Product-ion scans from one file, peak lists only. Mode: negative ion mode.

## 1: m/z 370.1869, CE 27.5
```
61.9883  999
83.0139  39
```

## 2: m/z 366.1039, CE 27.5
```
61.9883  999
```

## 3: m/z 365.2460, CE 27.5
```
59.0137  603
61.9883  999
84.9392  422
136.0325  417
283.2636  732
```

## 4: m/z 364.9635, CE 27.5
```
61.9883  999
180.9416  78
206.9745  46
222.9519  810
```

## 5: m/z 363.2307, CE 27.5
```
55.9101  316
59.0137  999
61.9883  846
116.9283  502
299.3641  375
```

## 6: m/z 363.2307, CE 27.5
```
59.0137  999
61.9883  387
216.9265  291
226.1719  270
```

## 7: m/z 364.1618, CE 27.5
```
59.0138  999
60.0171  148
61.0181  59
61.9883  874
116.9286  85
219.0697  171
220.0718  146
288.1349  144
303.1651  132
304.1664  993
```

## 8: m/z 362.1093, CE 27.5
```
59.0138  113
61.9883  999
96.9696  33
```

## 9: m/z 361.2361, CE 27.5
```
59.0138  182
279.2328  999
280.2359  121
361.2355  242
```

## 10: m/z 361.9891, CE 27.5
```
59.0138  76
61.9883  999
203.9997  45
219.9774  562
```

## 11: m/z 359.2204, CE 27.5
```
59.0138  227
277.2171  999
278.2206  114
359.2203  236
```

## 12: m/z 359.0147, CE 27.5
```
59.0138  840
174.9924  211
201.0254  230
217.0029  999
256.8768  188
274.8872  219
289.8751  62
298.8873  135
316.8978  366
359.0152  59
```

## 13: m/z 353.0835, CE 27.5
```
61.9883  999
```

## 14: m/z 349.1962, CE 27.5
```
59.0137  999
61.9882  390
97.0025  222
146.1693  276
293.2118  265
311.2222  995
```

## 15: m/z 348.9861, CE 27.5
```
61.9883  999
206.9744  750
207.9754  57
```

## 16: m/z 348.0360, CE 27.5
```
59.0138  36
61.9883  999
285.0405  92
```

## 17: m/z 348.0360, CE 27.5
```
59.0137  35
61.9883  152
133.0295  128
151.0032  61
285.0403  999
286.0433  83
```

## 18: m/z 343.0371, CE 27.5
```
59.0138  850
157.0356  83
201.0255  999
202.0271  93
```

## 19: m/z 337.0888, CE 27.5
```
61.9883  999
```

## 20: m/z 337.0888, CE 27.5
```
61.9883  999
```

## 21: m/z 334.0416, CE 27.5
```
61.9883  999
109.0295  41
```

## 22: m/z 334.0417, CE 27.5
```
61.9883  999
```

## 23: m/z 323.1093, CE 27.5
```
61.9883  999
```

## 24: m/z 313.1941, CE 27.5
```
59.0137  999
61.9882  862
84.0195  281
185.0078  755
305.3014  353
```

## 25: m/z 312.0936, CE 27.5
```
59.0137  46
61.9883  999
135.0452  44
```

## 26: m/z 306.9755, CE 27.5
```
61.9883  999
164.9638  617
165.9647  33
206.9744  239
306.9753  222
```

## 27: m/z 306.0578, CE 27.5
```
61.9883  999
```

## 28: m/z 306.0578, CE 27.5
```
61.9883  999
```

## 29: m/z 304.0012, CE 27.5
```
61.9883  999
161.9895  199
203.9998  43
304.0005  159
```

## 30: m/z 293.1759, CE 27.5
```
71.0138  78
177.0919  48
192.1156  71
205.1233  68
220.1467  485
221.1545  999
222.1579  57
236.1052  682
237.1093  41
293.1760  103
```

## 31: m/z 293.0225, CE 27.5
```
61.9883  999
103.0037  82
144.8697  67
176.0047  63
193.0354  55
213.0003  585
229.9791  76
230.0267  191
231.0104  265
293.0226  219
```

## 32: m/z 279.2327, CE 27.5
```
279.2328  999
```

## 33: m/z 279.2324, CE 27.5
```
59.0136  7
96.9601  14
134.8948  5
261.2218  7
279.2328  999
```

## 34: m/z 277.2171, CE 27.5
```
59.0136  10
127.0764  5
277.2173  999
```

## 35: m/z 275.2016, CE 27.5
```
51.0683  32
59.0137  31
61.9882  50
65.9212  31
76.0661  31
187.0379  41
231.2117  999
232.2151  66
275.2011  217
```

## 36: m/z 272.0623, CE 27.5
```
61.9883  999
```

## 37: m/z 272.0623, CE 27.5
```
61.9883  999
```

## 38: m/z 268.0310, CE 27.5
```
61.9883  999
```

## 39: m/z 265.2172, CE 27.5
```
59.0137  16
68.9956  7
92.0426  5
96.9601  161
112.9856  8
265.2171  999
```

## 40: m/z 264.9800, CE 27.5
```
61.9883  286
117.0195  36
157.9947  64
165.0400  38
176.0050  645
177.0064  32
190.9428  44
201.9843  999
202.9856  47
```

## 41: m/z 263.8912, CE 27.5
```
61.9883  999
82.0298  79
98.0246  36
100.0405  37
162.9399  179
176.0051  198
201.9843  286
```

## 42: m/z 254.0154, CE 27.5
```
61.9883  999
```

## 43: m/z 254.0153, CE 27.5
```
61.9883  999
```

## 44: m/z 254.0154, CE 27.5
```
61.9883  999
```

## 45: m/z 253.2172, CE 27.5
```
59.0137  326
71.2561  133
143.2649  92
253.2167  999
```

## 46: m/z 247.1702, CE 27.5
```
61.9882  5
71.0138  19
103.0403  9
184.0015  10
186.9560  5
247.1702  999
```

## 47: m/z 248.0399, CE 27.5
```
68.9957  792
112.9857  999
```

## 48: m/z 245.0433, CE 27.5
```
78.9590  999
130.8893  192
132.8864  334
134.8838  95
144.8697  91
146.8668  117
148.8637  150
152.9958  766
171.0064  328
245.0430  993
```

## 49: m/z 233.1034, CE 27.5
```
59.0138  113
74.9907  77
134.9940  67
149.0096  638
161.0640  36
217.0720  899
218.0732  46
233.1033  999
```

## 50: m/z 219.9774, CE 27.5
```
59.0138  103
61.9883  999
219.9775  46
```

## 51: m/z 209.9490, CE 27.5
```
61.9883  999
209.9490  379
```

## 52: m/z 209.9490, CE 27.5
```
61.9883  999
209.9489  380
```

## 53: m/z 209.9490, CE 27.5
```
61.9883  999
124.0404  75
209.9489  363
```

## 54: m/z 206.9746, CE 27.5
```
61.9883  999
206.9743  101
```

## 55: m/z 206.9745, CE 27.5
```
61.9883  999
206.9743  109
```

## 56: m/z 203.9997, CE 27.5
```
59.0138  59
61.9883  999
```

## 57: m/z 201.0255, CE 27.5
```
59.0138  999
157.0357  73
201.0255  175
```

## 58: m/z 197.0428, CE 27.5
```
61.9883  999
96.9601  35
162.8392  47
```

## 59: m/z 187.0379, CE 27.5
```
61.9883  999
63.9925  53
110.8991  136
111.0089  44
112.8964  65
125.0247  31
141.8681  384
159.8787  80
```

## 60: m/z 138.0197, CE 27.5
```
108.0218  506
109.0250  21
111.0090  16
138.0197  999
```

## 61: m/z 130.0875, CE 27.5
```
70.3240  18
88.0405  5
130.0874  999
```

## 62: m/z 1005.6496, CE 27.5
```
83.0502  44
97.0659  35
163.1129  63
179.1441  39
195.1389  195
223.1338  154
241.1444  999
283.1549  573
```

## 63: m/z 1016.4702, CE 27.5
```
139.1129  173
181.1233  99
183.1025  232
199.1338  33
225.1131  84
243.1235  999
244.1271  32
405.1763  440
```

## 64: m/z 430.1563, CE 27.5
```
59.0139  32
61.9883  999
```

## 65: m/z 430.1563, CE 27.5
```
61.9883  999
```

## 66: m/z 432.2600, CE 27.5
```
59.0138  58
61.9883  999
78.9590  112
135.0451  41
152.9959  164
338.2211  34
```

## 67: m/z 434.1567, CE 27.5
```
61.9883  999
136.0768  93
371.1608  98
```

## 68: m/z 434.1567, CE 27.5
```
61.9883  999
136.0768  103
371.1610  111
```

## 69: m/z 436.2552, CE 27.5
```
61.9883  999
```

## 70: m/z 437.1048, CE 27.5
```
61.9883  999
```

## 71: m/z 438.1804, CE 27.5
```
57.0653  41
61.9884  999
68.8690  44
69.3680  274
70.7252  47
71.5377  39
86.8341  39
153.7941  39
258.5872  40
405.7382  47
```

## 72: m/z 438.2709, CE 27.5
```
59.0138  43
61.9883  999
375.2750  75
```

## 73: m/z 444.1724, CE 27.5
```
59.0138  38
61.9883  999
```

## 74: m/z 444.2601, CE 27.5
```
61.9883  999
277.2167  98
```

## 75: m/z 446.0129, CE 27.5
```
59.0138  167
61.9883  999
159.0149  92
161.0121  75
161.9893  217
203.9997  58
302.0278  69
303.0245  95
303.9997  525
304.9998  69
```

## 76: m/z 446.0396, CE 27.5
```
59.0138  209
99.9259  131
115.9208  185
116.9286  999
117.9286  49
179.0559  45
360.0390  33
402.0497  46
405.2127  118
446.0392  148
```

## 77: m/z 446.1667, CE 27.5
```
59.0138  93
61.9883  999
```

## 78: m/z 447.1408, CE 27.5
```
59.0138  39
60.9931  153
88.9880  999
136.0767  31
```

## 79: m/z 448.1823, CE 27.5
```
59.0138  49
61.9883  999
287.1499  45
```

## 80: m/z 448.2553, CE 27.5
```
59.0137  45
61.9883  999
```

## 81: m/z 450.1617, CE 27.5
```
59.0138  65
61.9883  999
181.1234  106
225.1132  216
```

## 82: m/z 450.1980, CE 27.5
```
61.9883  999
```

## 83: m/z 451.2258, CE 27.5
```
59.0137  501
61.9883  999
259.8091  250
328.1091  248
393.2992  240
```

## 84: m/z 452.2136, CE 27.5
```
61.9883  999
```

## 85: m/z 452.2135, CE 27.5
```
61.9883  999
```

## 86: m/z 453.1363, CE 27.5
```
61.9883  999
```

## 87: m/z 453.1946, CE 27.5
```
99.9259  61
100.9336  35
115.9208  999
116.9208  38
116.9287  68
172.9545  56
453.1949  47
```

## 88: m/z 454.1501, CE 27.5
```
61.9883  999
```

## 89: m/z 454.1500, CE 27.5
```
61.9883  999
```

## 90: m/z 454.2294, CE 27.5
```
61.9883  999
```

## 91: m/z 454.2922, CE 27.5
```
61.9883  999
```

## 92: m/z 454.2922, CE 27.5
```
61.9883  999
102.9860  45
```

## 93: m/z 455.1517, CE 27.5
```
61.9883  999
```

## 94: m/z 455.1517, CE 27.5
```
61.9883  999
96.9601  95
```

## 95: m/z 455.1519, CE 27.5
```
61.9883  999
```

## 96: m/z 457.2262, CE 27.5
```
99.9258  50
100.9336  49
115.9208  999
116.9209  34
116.9287  52
172.9547  60
457.2263  76
```

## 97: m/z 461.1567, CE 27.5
```
59.0139  39
60.9931  146
61.9883  57
88.9880  999
152.9955  58
279.2336  43
```

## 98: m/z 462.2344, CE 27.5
```
61.9883  999
```

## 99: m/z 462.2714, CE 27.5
```
61.9883  999
```

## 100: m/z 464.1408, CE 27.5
```
61.9883  999
228.0383  31
255.0297  36
256.0332  47
284.0295  59
285.0375  58
286.0435  42
```

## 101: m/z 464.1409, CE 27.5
```
61.9883  999
```

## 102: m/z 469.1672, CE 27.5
```
61.9883  999
```

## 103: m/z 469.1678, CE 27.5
```
61.9883  999
```

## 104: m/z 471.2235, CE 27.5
```
59.0138  999
61.9883  34
68.9957  89
112.9857  111
```

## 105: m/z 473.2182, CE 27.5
```
59.0138  999
```

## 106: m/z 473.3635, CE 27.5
```
85.0659  26
357.3171  25
373.3469  232
385.3443  19
399.3258  82
417.3374  490
418.3418  45
429.3361  104
430.3430  17
473.3636  999
```

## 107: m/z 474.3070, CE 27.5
```
61.9883  999
87.0086  34
99.0452  234
206.1629  37
411.3105  301
```

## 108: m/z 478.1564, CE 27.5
```
61.9883  999
```

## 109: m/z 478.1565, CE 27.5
```
61.9883  999
134.0375  33
135.0450  31
267.1021  33
268.1059  80
```

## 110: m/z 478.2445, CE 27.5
```
61.9883  999
78.9590  139
80.9351  35
152.9963  46
243.8185  34
413.6563  33
```

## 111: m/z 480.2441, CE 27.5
```
61.9883  999
```

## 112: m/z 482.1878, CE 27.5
```
61.9883  999
```

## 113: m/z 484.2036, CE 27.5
```
61.9883  999
```

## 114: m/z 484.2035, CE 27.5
```
61.9883  999
```

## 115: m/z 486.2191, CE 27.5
```
61.9883  999
```

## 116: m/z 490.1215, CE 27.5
```
78.9590  126
96.9601  999
96.9696  272
```

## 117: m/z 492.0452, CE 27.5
```
99.9258  102
116.9286  999
117.9288  32
```

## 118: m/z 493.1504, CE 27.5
```
109.0296  64
134.0374  102
149.0607  162
177.0193  706
189.0193  163
215.0350  90
233.0455  145
298.0482  83
475.1405  63
493.1503  999
```

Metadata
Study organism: Sedum alfredii
Instrument: Q Exactive
Study: Reference metabolome of Sedum alfredii, several tissues, redundant spectra removed
